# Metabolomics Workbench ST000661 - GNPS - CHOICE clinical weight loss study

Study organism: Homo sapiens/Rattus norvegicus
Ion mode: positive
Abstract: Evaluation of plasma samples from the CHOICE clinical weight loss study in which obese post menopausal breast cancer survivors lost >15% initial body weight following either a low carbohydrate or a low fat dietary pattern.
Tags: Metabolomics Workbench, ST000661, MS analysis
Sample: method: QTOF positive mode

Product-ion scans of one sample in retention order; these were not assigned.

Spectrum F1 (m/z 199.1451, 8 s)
Big peaks: 98.976; 140.002 | Mid-size peaks: 157.976; 158.013; 199.141 | Small peaks: 54.989; 57.939; 71.955; 126.971; 157.099; 180.981; 181.028

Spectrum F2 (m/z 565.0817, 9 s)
Big peaks: 371.055 | Mid-size peaks: 195.037; 310.998; 329.009 | Small peaks: 116.968; 268.951; 565.089

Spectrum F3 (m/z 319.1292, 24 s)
Big peaks: 80.949; 96.922; 203.053; 214.089; 236.878; 237.018; 241.103; 255.119; 256.094; 259.075; 259.112; 283.103; 301.115; 302.102 | Mid-size peaks: 80.955; 203.069; 258.822; 284.094

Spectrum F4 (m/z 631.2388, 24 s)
Big peaks: 284.972; 286.972; 299.140; 300.946; 302.946; 466.909; 466.952; 467.061; 513.210; 530.984; 532.977; 548.951; 549.071; 613.237; 631.236 | Mid-size peaks: 138.939; 202.970; 549.018

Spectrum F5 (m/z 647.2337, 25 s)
Big peaks: 136.940; 138.938; 218.943; 220.940; 284.973; 300.948; 302.941; 318.920; 382.953; 384.952; 466.949; 482.927; 483.075; 548.950; 564.924; 586.881; 629.225; 647.238

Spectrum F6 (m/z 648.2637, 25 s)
Big peaks: 218.940; 299.137; 302.947; 549.938; 588.095; 648.269 | Mid-size peaks: 136.941; 284.976; 304.127; 314.112; 320.098; 424.105; 468.135; 483.954; 516.265; 588.997; 630.227; 630.258

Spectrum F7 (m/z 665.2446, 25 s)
Big peaks: 315.137; 529.205; 566.919; 647.231; 665.246 | Mid-size peaks: 315.100; 318.921; 320.915; 333.101; 386.968; 387.105; 403.011; 443.141; 469.151; 485.061; 528.198; 567.048; 587.210

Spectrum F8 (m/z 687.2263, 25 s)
Big peaks: 588.906; 687.218 | Mid-size peaks: 136.940; 218.943; 243.017; 244.997; 327.034; 327.062; 392.918; 408.935; 422.913; 424.998; 490.827; 491.048; 522.912; 523.045; 588.816; 589.019

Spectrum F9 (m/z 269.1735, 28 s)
Big peaks: 209.116 | Mid-size peaks: 153.056; 251.129 | Small peaks: 121.108; 135.044; 139.041; 163.148; 209.089; 251.187; 269.171

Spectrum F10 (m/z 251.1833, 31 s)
Big peaks: 209.116 | Mid-size peaks: 59.053; 135.042; 149.024; 153.056; 196.965; 223.979; 251.185 | Small peaks: 59.062; 91.054; 117.092; 121.026; 139.041; 149.093; 205.124

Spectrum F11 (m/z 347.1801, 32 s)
Big peaks: 265.083; 285.027; 303.029; 347.185 | Mid-size peaks: 113.103; 153.145; 155.030; 187.052; 195.025; 195.041; 196.040; 200.017; 215.055; 259.033; 302.020 | Small peaks: 174.148; 283.135; 287.116

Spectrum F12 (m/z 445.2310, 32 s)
Big peaks: 59.064; 445.232 | Mid-size peaks: 195.036 | Small peaks: 59.078; 347.017
